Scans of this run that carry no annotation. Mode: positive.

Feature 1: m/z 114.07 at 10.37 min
strong (>30%): 86.0712
medium (5-30%): 72.0440 92.9102

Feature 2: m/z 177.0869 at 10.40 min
strong (>30%): 70.0650 71.0492
medium (5-30%): 88.0754 99.0438 114.0554 117.0547 119.0166 131.0820 134.0817 160.0604

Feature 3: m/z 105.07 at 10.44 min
strong (>30%): 58.0653 59.0689

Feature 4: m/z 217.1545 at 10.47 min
strong (>30%): 84.0810 217.1534
medium (5-30%): 56.0498 67.0544 130.0866 130.1232 175.1451
weak (<5%): 58.0655 69.0700 85.0651 86.0960 98.0961 114.1281 126.0917 129.1393 199.1448

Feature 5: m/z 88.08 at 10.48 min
strong (>30%): 70.0651
weak (<5%): 58.0014 60.0810 71.0487

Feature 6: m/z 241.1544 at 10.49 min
strong (>30%): 58.0653 241.1534
medium (5-30%): 70.0651 84.0805 196.0966
weak (<5%): 72.0805 98.0961 128.1068 144.1014 168.1012

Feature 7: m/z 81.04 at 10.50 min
strong (>30%): 54.0343
medium (5-30%): 53.9977
weak (<5%): 54.0772

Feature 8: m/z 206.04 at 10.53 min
strong (>30%): 132.0438 178.0498 189.0737
medium (5-30%): 104.0491 116.0581 119.0684 147.0638
weak (<5%): 53.0390 91.0544 92.0573 105.0336 118.0654 144.0768 145.0843 146.0605 160.0950

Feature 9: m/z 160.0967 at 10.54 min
strong (>30%): 160.0970
medium (5-30%): 58.0653 88.0756
weak (<5%): 70.0650 82.0653 100.0755 102.0551 114.0912

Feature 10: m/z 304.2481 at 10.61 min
strong (>30%): 69.0700 111.1164
medium (5-30%): 55.0544 199.1685
weak (<5%): 53.0024 83.0852

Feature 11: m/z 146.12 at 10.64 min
strong (>30%): 82.0653 100.0755
weak (<5%): 67.0418 72.0807

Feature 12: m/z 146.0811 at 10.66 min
strong (>30%): 82.0653 100.0755 146.0806
weak (<5%): 67.0420 72.0805

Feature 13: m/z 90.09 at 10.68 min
strong (>30%): 72.0806 90.0914
medium (5-30%): 70.0650
weak (<5%): 57.0574

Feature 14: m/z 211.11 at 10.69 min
strong (>30%): 98.9840 166.0830
medium (5-30%): 59.0494 105.0336 149.0594 162.9729
weak (<5%): 70.0995 106.0652 152.0696

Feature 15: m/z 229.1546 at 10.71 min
strong (>30%): 70.0650 229.1536
medium (5-30%): 58.0656 60.0811 96.0808 142.0866
weak (<5%): 59.0731 68.0497 114.0554 114.0912 132.0654

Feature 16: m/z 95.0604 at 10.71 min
strong (>30%): 53.9979 54.0343 95.0602
medium (5-30%): 68.0498

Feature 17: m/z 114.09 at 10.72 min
strong (>30%): 86.0711 114.0913
medium (5-30%): 72.0446 104.0813
weak (<5%): 69.0700

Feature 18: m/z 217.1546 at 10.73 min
strong (>30%): 84.0805 217.1537
medium (5-30%): 56.0496 67.0542 130.0856 130.1224 175.1432
weak (<5%): 85.0644 86.0961 114.1271 126.0918 129.1379 199.1449

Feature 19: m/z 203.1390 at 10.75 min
strong (>30%): 100.0756 203.1382
medium (5-30%): 58.0653 72.0446 98.0604 126.0919
weak (<5%): 185.1293 186.1127

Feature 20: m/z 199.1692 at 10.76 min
strong (>30%): 69.0701 111.1165
medium (5-30%): 53.0024 55.0544
weak (<5%): 71.0492 83.0852 171.0882 181.0734

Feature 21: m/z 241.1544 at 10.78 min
strong (>30%): 58.0653 241.1535
medium (5-30%): 70.0652 84.0805
weak (<5%): 98.0961 128.0700 128.1071 144.1014 168.1012 196.0964

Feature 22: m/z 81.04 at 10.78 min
strong (>30%): 54.0343
medium (5-30%): 53.9979
weak (<5%): 66.9162

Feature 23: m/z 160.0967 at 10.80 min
strong (>30%): 160.0969
medium (5-30%): 58.0653 88.0755
weak (<5%): 70.0650 82.0646 100.0755 102.0548

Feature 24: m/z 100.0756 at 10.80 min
strong (>30%): 82.0654 100.0756
medium (5-30%): 55.0544 72.0556 72.0805 83.0852
weak (<5%): 58.0291 58.0651 67.0414 80.0499

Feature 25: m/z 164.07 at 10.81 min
strong (>30%): 61.0109 119.0165 147.0480
medium (5-30%): 73.0106 87.0442 100.0243 101.0058 118.0350
weak (<5%): 69.0335

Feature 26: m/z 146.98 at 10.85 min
strong (>30%): 64.9275 123.9649
medium (5-30%): 61.0110 83.0686 101.0790 105.9534 146.9803
weak (<5%): 73.0106 82.0653 100.0756 119.0166

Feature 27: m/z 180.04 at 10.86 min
strong (>30%): 56.9653
medium (5-30%): 77.0052 94.0322 97.9913 105.0337 116.0014 134.0126
weak (<5%): 53.0390 139.0176

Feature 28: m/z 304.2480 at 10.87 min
strong (>30%): 69.0700 111.1165
medium (5-30%): 55.0544 199.1687
weak (<5%): 53.0025 83.0852

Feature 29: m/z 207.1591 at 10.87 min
strong (>30%): 57.0702 89.0598
medium (5-30%): 55.0543 83.0601 101.0956 107.0700 133.0860 151.0961 165.1132
weak (<5%): 55.9862 66.0335 83.0852 84.9098 107.0605 124.0868

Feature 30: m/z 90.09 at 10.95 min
strong (>30%): 72.0806 90.0913
medium (5-30%): 70.0651
weak (<5%): 56.0498 57.0574

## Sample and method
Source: Homo sapiens
Instrument: Q Exactive
Study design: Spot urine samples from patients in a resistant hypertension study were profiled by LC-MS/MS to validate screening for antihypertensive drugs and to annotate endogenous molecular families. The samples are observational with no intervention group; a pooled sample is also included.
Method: pHILIC, Q Exactive, positive mode MS/MS
Smoking: ExSmoker
Extract: chloroform/methanol/water (1:3:1)
Material: urine
Clinical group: resistant hypertension patients
Project: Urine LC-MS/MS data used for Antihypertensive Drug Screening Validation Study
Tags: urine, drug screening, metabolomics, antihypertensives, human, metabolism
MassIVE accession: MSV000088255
